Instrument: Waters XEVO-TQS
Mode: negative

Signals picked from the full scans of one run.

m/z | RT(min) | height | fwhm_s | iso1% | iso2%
282.787 | 1.12 | 1.3e6 | 10 | - | -
282.979 | 1.12 | 1.1e6 | 41 | - | -
282.595 | 1.12 | 9.1e5 | 12 | - | -
154.840 | 1.12 | 8.0e5 | 18 | - | -
194.972 | 1.12 | 7.8e5 | 16 | - | -
137.111 | 1.12 | 6.9e5 | 24 | - | -
156.761 | 1.16 | 1.3e6 | 41 | - | -
92.307 | 1.16 | 1.1e6 | 16 | - | -
135.191 | 1.16 | 8.8e5 | 24 | - | -
171.866 | 1.19 | 1.1e6 | 12 | - | -
161.113 | 1.19 | 1.0e6 | 14 | - | -
376.746 | 1.19 | 7.7e5 | 10 | - | -
218.910 | 1.22 | 1.1e6 | 14 | - | -
156.569 | 1.22 | 1.1e6 | 12 | - | -
144.216 | 1.22 | 1.1e6 | 14 | - | -
156.953 | 1.22 | 1.1e6 | 29 | - | -
154.584 | 1.22 | 1.1e6 | 22 | - | -
168.281 | 1.22 | 1.1e6 | 41 | - | -
154.648 | 1.22 | 7.9e5 | 12 | - | -
155.544 | 1.22 | 7.3e5 | 16 | - | -
219.678 | 1.22 | 5.4e5 | 27 | - | -
172.442 | 1.26 | 1.4e6 | 16 | - | -
218.654 | 1.26 | 8.3e5 | 45 | - | -
208.733 | 1.26 | 6.9e5 | 16 | - | -
201.628 | 1.29 | 1.4e6 | 24 | - | -
199.132 | 1.29 | 1.4e6 | 33 | - | -
210.653 | 1.29 | 9.3e5 | 24 | - | -
208.925 | 1.29 | 9.3e5 | 27 | - | -
92.499 | 1.33 | 1.4e6 | 33 | - | -
61.713 | 1.33 | 1.4e6 | 39 | - | -
62.097 | 1.33 | 1.3e6 | 20 | - | -
95.060 | 1.33 | 1.3e6 | 27 | - | -
160.153 | 1.33 | 1.1e6 | 16 | - | -
92.435 | 1.33 | 1.1e6 | 39 | - | -
170.202 | 1.33 | 1.1e6 | 14 | - | -
157.017 | 1.33 | 1.0e6 | 49 | - | -
97.236 | 1.33 | 1.0e6 | 18 | - | -
94.484 | 1.33 | 9.9e5 | 31 | - | -
171.802 | 1.33 | 9.3e5 | 20 | - | -
94.548 | 1.33 | 8.7e5 | 29 | - | -
94.612 | 1.36 | 1.3e6 | 14 | - | -
283.043 | 1.36 | 1.3e6 | 51 | - | -
202.524 | 1.36 | 8.0e5 | 18 | - | -
92.883 | 1.39 | 1.3e6 | 22 | - | -
93.075 | 1.39 | 1.3e6 | 16 | - | -
94.868 | 1.39 | 1.2e6 | 12 | - | -
147.096 | 1.39 | 1.1e6 | 24 | - | -
176.474 | 1.39 | 8.5e5 | 18 | - | -
198.940 | 1.39 | 7.8e5 | 14 | - | -
202.780 | 1.39 | 7.4e5 | 12 | - | -
94.420 | 1.39 | 7.2e5 | 8 | - | -
92.371 | 1.43 | 9.9e5 | 22 | - | -
176.666 | 1.46 | 1.4e6 | 18 | - | -
202.140 | 1.46 | 1.3e6 | 8 | - | -
194.652 | 1.46 | 1.2e6 | 47 | - | -
61.841 | 1.46 | 1.1e6 | 24 | - | -
61.457 | 1.46 | 9.7e5 | 16 | - | -
59.985 | 1.46 | 7.1e5 | 14 | - | -
194.716 | 1.50 | 1.4e6 | 31 | - | -
282.787 | 1.50 | 1.2e6 | 16 | - | -
136.663 | 1.50 | 9.5e5 | 10 | - | -
61.585 | 1.53 | 1.1e6 | 35 | - | -
147.032 | 1.53 | 1.0e6 | 37 | - | -
202.460 | 1.53 | 1.0e6 | 12 | - | -
58.321 | 1.53 | 8.9e5 | 31 | - | -
136.343 | 1.53 | 7.7e5 | 27 | - | -
152.408 | 1.53 | 6.4e5 | 24 | - | -
172.378 | 1.56 | 1.3e6 | 14 | - | -
172.442 | 1.56 | 1.2e6 | 16 | - | -
171.418 | 1.56 | 1.1e6 | 27 | - | -
174.874 | 1.56 | 1.0e6 | 16 | - | -
219.166 | 1.56 | 1.0e6 | 45 | - | -
167.257 | 1.56 | 1.0e6 | 35 | - | -
376.746 | 1.56 | 9.4e5 | 24 | - | -
203.100 | 1.56 | 9.2e5 | 35 | - | -
171.098 | 1.56 | 9.2e5 | 12 | - | -
168.089 | 1.56 | 7.6e5 | 55 | - | -
192.283 | 1.60 | 1.3e6 | 24 | - | -
136.983 | 1.60 | 1.3e6 | 41 | - | -
171.546 | 1.60 | 9.4e5 | 14 | - | -
136.919 | 1.63 | 1.4e6 | 29 | - | -
144.344 | 1.63 | 1.3e6 | 18 | - | -
255.584 | 1.63 | 1.2e6 | 16 | - | -
218.654 | 1.63 | 1.0e6 | 20 | - | -
201.756 | 1.63 | 9.8e5 | 47 | - | -
376.938 | 1.63 | 9.5e5 | 20 | - | -
170.202 | 1.63 | 9.5e5 | 27 | - | -
174.554 | 1.63 | 9.4e5 | 16 | - | -
128.790 | 1.63 | 7.8e5 | 18 | - | -
59.345 | 1.63 | 7.7e5 | 16 | - | -
59.537 | 1.67 | 9.2e5 | 33 | - | -
195.036 | 1.67 | 6.6e5 | 37 | - | -
194.908 | 1.67 | 5.3e5 | 18 | - | -
218.077 | 1.70 | 1.3e6 | 24 | - | -
172.570 | 1.70 | 1.2e6 | 18 | - | -
194.524 | 1.70 | 8.9e5 | 24 | - | -
219.358 | 1.73 | 1.4e6 | 24 | - | -
254.752 | 1.73 | 1.4e6 | 18 | - | -
172.506 | 1.73 | 1.3e6 | 27 | - | -
155.096 | 1.73 | 1.1e6 | 16 | - | -
